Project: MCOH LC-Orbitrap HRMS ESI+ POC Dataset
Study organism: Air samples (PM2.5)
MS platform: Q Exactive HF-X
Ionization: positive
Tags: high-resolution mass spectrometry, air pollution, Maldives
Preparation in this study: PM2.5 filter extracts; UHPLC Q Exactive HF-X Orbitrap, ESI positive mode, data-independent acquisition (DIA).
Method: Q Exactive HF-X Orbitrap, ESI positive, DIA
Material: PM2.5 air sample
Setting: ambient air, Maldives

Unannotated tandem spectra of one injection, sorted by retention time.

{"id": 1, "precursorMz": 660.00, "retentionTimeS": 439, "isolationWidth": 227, "Mz": [55.0546, 83.0931, 100.0792, 100.1156, 111.0442, 128.0708, 182.1542, 210.1491, 584.4391, 598.4180, 599.4015, 600.4048, 621.3835, 622.3872], "relInt": [22, 22, 18, 91, 26, 17, 89, 23, 15, 20, 100, 35, 40, 14]}

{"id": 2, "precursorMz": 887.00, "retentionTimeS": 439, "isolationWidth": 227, "Mz": [80.9553, 88.9843, 96.9252, 98.9224, 112.8959, 114.8932, 128.9538, 139.9149, 147.0031, 162.9769, 164.9210, 180.8946, 210.1492, 825.5734], "relInt": [13, 11, 31, 11, 100, 39, 6, 16, 6, 6, 19, 9, 6, 6]}

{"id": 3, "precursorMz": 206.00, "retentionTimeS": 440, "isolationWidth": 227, "Mz": [55.0546, 59.0607, 83.0931, 100.1156, 101.1179], "relInt": [15, 13, 8, 100, 6]}

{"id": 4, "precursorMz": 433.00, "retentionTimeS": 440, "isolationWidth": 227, "Mz": [55.0546, 59.0607, 83.0931, 89.0659, 100.1156, 133.0860, 177.1123, 210.1490, 227.1756, 228.1597, 249.1575, 337.2123, 343.3070, 395.2155], "relInt": [100, 37, 22, 52, 78, 63, 27, 47, 91, 16, 47, 15, 16, 17]}

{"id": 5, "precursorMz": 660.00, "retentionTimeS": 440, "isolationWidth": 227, "Mz": [55.0546, 83.0931, 100.0792, 100.1156, 111.0442, 128.0707, 182.1542, 210.1491, 584.4390, 598.4180, 599.4014, 600.4047, 621.3835, 622.3877], "relInt": [26, 24, 19, 100, 29, 17, 97, 24, 17, 20, 92, 31, 38, 13]}

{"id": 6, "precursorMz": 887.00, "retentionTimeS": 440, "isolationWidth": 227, "Mz": [80.9553, 88.9843, 96.9252, 98.9223, 112.8959, 114.8932, 128.9537, 139.9148, 162.9768, 164.9209, 180.8949, 210.1492, 825.5695, 847.5499], "relInt": [13, 11, 32, 11, 100, 41, 9, 17, 7, 22, 10, 8, 7, 6]}

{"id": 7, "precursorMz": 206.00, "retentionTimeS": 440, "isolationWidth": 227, "Mz": [55.0546, 59.0607, 83.0931, 100.1156, 101.1178], "relInt": [17, 14, 8, 100, 7]}

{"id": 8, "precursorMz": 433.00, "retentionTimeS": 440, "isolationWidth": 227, "Mz": [55.0546, 59.0607, 83.0931, 89.0659, 100.1156, 133.0860, 177.1124, 210.1491, 227.1756, 228.1596, 249.1575, 337.2122, 343.3071, 395.2154], "relInt": [100, 35, 21, 45, 77, 51, 24, 56, 94, 21, 50, 21, 17, 18]}

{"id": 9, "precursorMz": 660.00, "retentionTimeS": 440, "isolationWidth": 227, "Mz": [55.0546, 83.0931, 100.0792, 100.1156, 111.0442, 128.0707, 182.1541, 210.1491, 584.4390, 598.4178, 599.4013, 600.4047, 621.3834, 622.3875], "relInt": [26, 24, 20, 100, 28, 18, 95, 23, 19, 21, 90, 31, 35, 12]}

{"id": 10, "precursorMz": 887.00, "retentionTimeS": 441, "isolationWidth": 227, "Mz": [80.9553, 88.9843, 96.9252, 98.9224, 112.8958, 114.8932, 128.9535, 139.9150, 144.9276, 147.0029, 162.9770, 164.9208, 180.8947, 847.5555], "relInt": [13, 12, 31, 11, 100, 37, 7, 13, 6, 7, 7, 25, 11, 7]}

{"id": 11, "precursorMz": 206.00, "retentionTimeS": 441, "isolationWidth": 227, "Mz": [55.0546, 59.0607, 83.0931, 100.1156, 101.1179], "relInt": [16, 13, 8, 100, 7]}

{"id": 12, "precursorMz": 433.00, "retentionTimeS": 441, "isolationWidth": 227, "Mz": [55.0546, 59.0607, 83.0931, 89.0659, 100.1156, 133.0861, 177.1124, 210.1491, 227.1756, 228.1596, 249.1575, 337.2122, 343.3071, 395.2155], "relInt": [100, 33, 20, 33, 77, 40, 17, 62, 87, 22, 40, 21, 15, 18]}
